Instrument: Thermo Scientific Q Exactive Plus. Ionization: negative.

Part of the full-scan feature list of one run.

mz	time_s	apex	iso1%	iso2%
247.109	287	7.0e5	14	1
296.027	288	6.7e5	9	9
249.089	288	8.6e4	12	-
229.156	290	2.5e5	11	-
340.054	291	6.2e5	11	8
337.054	291	2.2e5	10	9
444.030	292	3.4e5	16	7
138.020	292	9.2e4	-	-
94.030	292	7.8e4	-	-
232.120	292	6.1e5	9	-
227.104	292	3.0e5	10	-
377.122	292	1.3e5	18	-
295.115	292	1.1e5	10	-
188.036	293	4.4e5	10	-
144.046	293	1.2e5	-	-
364.098	293	7.6e4	18	-
165.104	294	1.2e5	10	-
245.151	295	2.3e5	11	-
137.061	295	1.8e5	9	-
112.986	296	6.3e5	-	-
109.030	296	8.0e4	-	-
430.087	298	7.9e5	17	8
325.008	298	2.9e5	12	8
241.109	298	1.2e5	13	-
366.106	298	1.0e5	-	-
303.063	298	2.1e5	15	-
194.046	298	1.2e5	-	-
197.043	299	8.0e4	-	-
386.125	300	7.8e5	21	3
449.121	300	3.4e5	22	-
384.215	300	3.0e5	19	3
293.101	300	1.2e5	10	-
405.225	301	1.5e5	-	-
354.084	301	5.4e5	15	3
225.077	301	9.7e4	11	-
293.151	302	8.4e4	18	-
320.028	303	2.6e5	10	7
348.059	303	1.4e5	17	8
329.009	304	1.8e5	10	-
175.062	304	3.5e5	7	-
145.051	305	7.4e5	6	-
239.104	305	1.1e5	13	-
101.061	305	7.6e4	-	-
138.056	306	2.7e5	8	-
182.046	306	7.1e4	-	-
524.183	307	1.6e5	25	-
451.137	307	1.5e5	22	-
93.035	308	7.8e5	6	-
263.141	308	1.6e5	15	-
196.062	308	1.0e5	-	-
363.128	308	9.2e4	16	-
369.179	309	1.7e5	17	-
315.146	309	1.2e5	-	-
220.066	309	1.2e5	12	-
378.141	309	8.2e4	18	-
199.098	309	3.5e5	11	-
128.018	309	1.4e5	-	-
293.115	310	2.8e5	15	-
153.020	310	1.6e5	-	-
366.106	310	1.1e5	17	-
245.013	310	8.1e4	-	-
435.120	310	2.2e5	17	4
293.102	310	1.7e5	11	-
252.088	312	1.3e5	12	-
267.088	314	7.4e4	15	-
309.120	314	8.4e5	12	3
161.082	314	5.7e5	-	-
246.135	315	7.2e4	-	-
281.064	315	7.1e4	-	-
381.080	316	1.1e5	13	7
355.011	317	2.8e5	11	14
345.150	317	8.2e4	14	-
172.098	317	5.6e5	8	-
243.172	317	1.7e5	13	-
480.131	317	1.6e5	21	13
355.163	317	7.9e4	14	-
259.073	317	7.5e4	16	-
232.120	320	1.0e5	10	-
266.017	320	5.5e5	8	8
269.042	320	2.3e5	11	-
265.130	321	1.7e5	12	-
567.278	322	4.3e5	26	6
188.093	323	2.1e5	9	-
213.077	324	7.5e5	10	-
169.087	324	7.3e4	10	-
291.015	325	7.3e5	14	2
293.151	325	1.9e5	17	-
112.986	326	6.9e5	-	-
215.083	326	1.3e5	12	-
169.992	326	8.7e4	-	-
126.002	326	7.2e4	-	-
137.061	326	7.9e4	-	-
311.114	327	1.3e5	17	-
220.062	327	1.0e5	10	-
468.221	328	2.3e5	19	6
261.088	328	1.2e5	13	-
261.077	328	9.7e4	14	-
121.030	329	3.8e5	-	-
241.120	329	1.4e5	13	-
151.040	329	8.8e4	8	-
197.043	329	8.1e4	-	-
293.064	330	3.9e5	10	7
112.986	330	7.2e5	-	-
181.015	330	9.6e4	-	-
452.066	331	8.0e4	19	-
431.214	331	7.3e4	20	-
131.072	331	1.6e5	6	-
338.038	332	1.6e5	11	8
406.187	333	1.2e5	34	-
343.199	333	8.1e4	18	-
259.073	334	8.6e4	18	-
263.141	334	8.1e4	19	-
423.226	334	1.0e5	-	-
159.067	335	3.0e5	8	-
243.172	336	3.1e5	12	-
472.246	336	1.8e5	20	-
407.154	336	7.7e4	19	-
331.131	336	4.9e5	13	3
316.188	336	1.2e5	13	-
429.250	336	9.5e4	24	-
145.062	336	7.3e4	-	-
261.125	336	4.1e5	-	-
267.129	336	2.9e5	-	-
161.061	337	9.6e5	10	-
286.057	337	1.7e5	13	-
344.183	338	1.4e5	14	-
203.093	338	1.0e5	9	-
202.109	339	2.7e5	11	-
326.100	339	1.3e5	-	-
486.258	339	8.7e4	17	-
261.089	340	8.8e4	11	-
211.025	340	7.0e4	-	-
305.071	340	5.6e5	12	4
233.007	340	2.3e5	10	-
249.997	340	1.5e5	8	-
310.950	340	8.8e4	-	-
353.028	340	8.3e4	-	-
323.063	341	1.2e5	13	12
229.099	342	6.8e5	12	-
279.109	342	7.8e4	13	-
353.146	342	6.7e5	16	3
300.193	343	9.6e4	13	-
941.134	344	1.3e5	45	24
211.062	344	1.1e5	13	-
473.044	344	7.3e4	13	-
179.035	344	4.5e5	10	-
492.027	344	1.2e5	20	7
399.189	344	9.8e4	16	-
205.109	345	8.9e4	-	-
310.043	346	1.7e5	12	9
372.094	347	2.3e5	17	-
220.062	347	1.0e5	13	-
344.183	348	9.4e4	18	-
112.986	349	6.6e5	-	-
264.092	349	1.1e5	10	-
363.120	350	6.5e5	18	2
309.156	350	1.6e5	17	-
429.197	350	9.8e4	15	-
342.066	351	2.3e5	16	-
472.039	351	3.6e5	-	-
941.134	351	1.5e5	42	27
112.986	352	7.3e5	-	-
555.023	352	9.8e4	20	8
392.068	352	8.9e4	15	-
227.129	352	7.0e4	13	-
307.086	352	1.6e5	13	-
475.240	352	9.3e4	23	-
137.025	353	1.8e5	7	-
172.098	354	2.3e5	8	-
311.021	354	1.1e5	12	13
201.114	354	9.0e4	10	-
112.986	355	6.8e5	-	-
438.127	355	4.4e5	18	3
375.132	355	2.5e5	17	-
255.089	355	1.5e5	17	-
341.068	356	8.1e4	-	-
204.070	356	1.4e5	9	-
214.880	357	8.0e4	-	-
301.177	358	3.5e5	15	-
199.098	358	1.2e5	-	-
957.540	358	1.0e5	50	15
446.188	359	1.1e5	20	9
451.180	359	8.8e4	19	-
323.125	359	8.5e4	20	-
112.986	359	7.2e5	-	-
220.062	359	1.3e5	13	-
348.167	360	2.3e5	17	14
331.177	360	9.4e4	15	-
485.073	360	7.8e4	23	-
229.099	360	1.8e5	18	-
855.922	360	9.6e4	104	-
175.098	361	6.4e5	8	-
243.172	361	3.0e5	11	-
284.097	361	1.7e5	15	-
490.187	361	1.2e5	20	-
205.108	361	1.1e5	-	-
267.088	361	7.8e4	-	-
243.081	362	2.7e5	11	-
254.104	362	1.9e5	15	-
286.112	363	1.3e5	16	-
